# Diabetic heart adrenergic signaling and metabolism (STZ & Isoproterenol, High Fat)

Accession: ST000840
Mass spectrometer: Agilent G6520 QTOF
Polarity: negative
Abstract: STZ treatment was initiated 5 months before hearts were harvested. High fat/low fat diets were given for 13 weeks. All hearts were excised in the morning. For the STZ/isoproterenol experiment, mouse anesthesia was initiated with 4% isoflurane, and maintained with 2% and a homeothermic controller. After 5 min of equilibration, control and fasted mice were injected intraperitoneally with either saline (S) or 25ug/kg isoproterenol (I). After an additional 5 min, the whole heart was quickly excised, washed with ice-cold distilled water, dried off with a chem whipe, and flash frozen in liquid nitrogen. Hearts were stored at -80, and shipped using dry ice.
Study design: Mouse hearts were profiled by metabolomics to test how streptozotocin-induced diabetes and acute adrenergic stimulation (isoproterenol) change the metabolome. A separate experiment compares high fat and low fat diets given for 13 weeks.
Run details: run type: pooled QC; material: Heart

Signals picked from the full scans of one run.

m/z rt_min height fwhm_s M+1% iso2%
718.048 21.65 5.2e3 23 - -
348.029 21.66 7.6e4 26 20 2
135.024 21.66 8.1e3 26 12 -
695.064 21.68 8.3e4 20 26 7
733.019 21.68 5.8e3 22 - -
562.942 21.70 5.3e3 18 30 25
580.952 21.70 5.2e3 18 - -
347.027 21.71 6.2e5 26 - -
369.008 21.71 3.9e4 28 14 -
425.002 21.71 2.3e4 20 21 -
502.977 21.71 2.0e4 18 25 17
1043.101 21.71 7.0e3 19 39 -
210.991 21.71 5.7e3 28 - -
717.045 21.73 1.8e4 22 - -
384.980 21.73 1.3e4 29 - -
406.988 21.73 1.2e4 22 19 -
404.983 21.73 6.5e3 28 - -
446.950 21.86 2.2e4 11 25 9
194.897 21.90 6.1e4 13 - -
272.872 21.90 3.0e4 13 25 14
134.888 21.90 2.0e4 10 - -
116.923 21.90 9.5e3 12 - -
136.885 21.90 6.8e3 10 - -
350.847 21.90 6.7e3 14 34 27
196.895 21.90 5.4e3 13 - -
176.886 21.91 1.3e4 13 18 18
195.897 21.91 1.0e4 12 - -
289.056 22.06 6.4e4 8 13 3
271.046 22.06 5.4e4 8 12 2
405.058 22.08 8.1e3 9 - -
336.004 22.08 8.0e3 9 - -
662.135 22.11 2.0e4 9 27 16
358.021 22.11 9.9e3 8 17 8
330.562 22.11 7.7e3 10 27 -
320.039 22.11 6.4e3 8 13 -
298.058 22.13 1.4e5 8 10 2
286.900 22.23 6.1e3 15 19 39
232.914 22.24 1.8e4 21 - -
205.026 22.29 1.2e4 8 8 -
191.011 22.44 1.8e5 18 7 -
294.982 22.44 3.0e4 20 16 -
197.030 22.44 1.7e4 18 - -
129.013 22.44 7.4e3 18 - -
172.997 22.46 5.6e3 19 - -
372.957 22.48 3.9e4 22 20 11
111.003 22.48 3.8e4 18 - -
371.960 22.53 1.0e4 22 - -
293.985 22.53 7.9e3 20 - -
450.932 22.56 6.6e3 23 - -
742.043 22.58 5.9e3 10 30 -
426.007 24.17 8.0e4 12 13 3
447.988 24.17 9.7e3 12 16 -
338.975 24.33 8.6e3 11 - -
292.879 24.81 6.2e3 137 - -
134.040 24.81 5.7e3 16 - -
260.503 24.83 7.7e3 13 26 -
230.520 24.85 3.1e4 15 19 -
208.525 24.85 6.0e3 14 23 -
462.051 24.86 1.0e5 13 17 4
308.495 24.86 1.4e4 16 37 -
484.032 24.86 1.3e4 13 21 6
522.013 24.86 5.8e3 11 28 -
172.949 25.78 1.6e4 320 - -
336.885 25.96 6.0e3 242 - -
154.939 26.01 1.1e4 322 - -
258.910 26.16 7.5e3 382 - -
426.006 26.39 1.8e4 11 13 4
286.900 26.62 8.5e3 130 - -
232.914 26.67 2.4e4 270 - -
208.925 26.74 5.6e3 133 12 -
93.029 26.90 2.2e4 11 8 -
325.020 26.90 8.2e3 15 24 49
637.308 26.90 7.4e3 11 36 -
289.045 26.90 6.8e3 14 27 -
211.069 26.92 3.0e4 11 19 5
59.011 26.92 9.4e3 11 - -
271.089 26.92 9.4e3 11 23 -
643.299 26.99 7.6e3 10 40 21
617.287 26.99 5.6e3 12 37 -
593.283 27.00 7.9e3 13 36 -
619.297 27.05 2.5e4 16 34 -
285.086 27.09 1.4e4 11 22 10
248.962 27.10 5.5e3 35 - -
595.298 27.20 5.8e3 13 - -
265.137 27.22 1.0e4 8 16 -
621.313 27.25 3.6e4 13 35 13
519.092 27.25 9.7e3 22 - -
521.090 27.25 5.0e3 23 35 -
421.211 27.32 1.3e4 8 23 12
279.221 27.33 1.7e4 18 21 -
465.111 27.37 1.0e4 15 39 22
325.172 27.38 5.3e3 9 21 -
255.222 27.45 2.5e4 12 18 3
441.117 27.47 6.9e4 14 31 46
405.141 27.47 6.4e4 15 30 12
281.237 27.47 1.3e4 24 22 -
283.253 27.70 1.3e4 15 20 -
835.506 27.72 7.2e3 53 - -
834.503 27.77 1.4e4 52 - -
885.521 27.78 1.1e4 61 - -
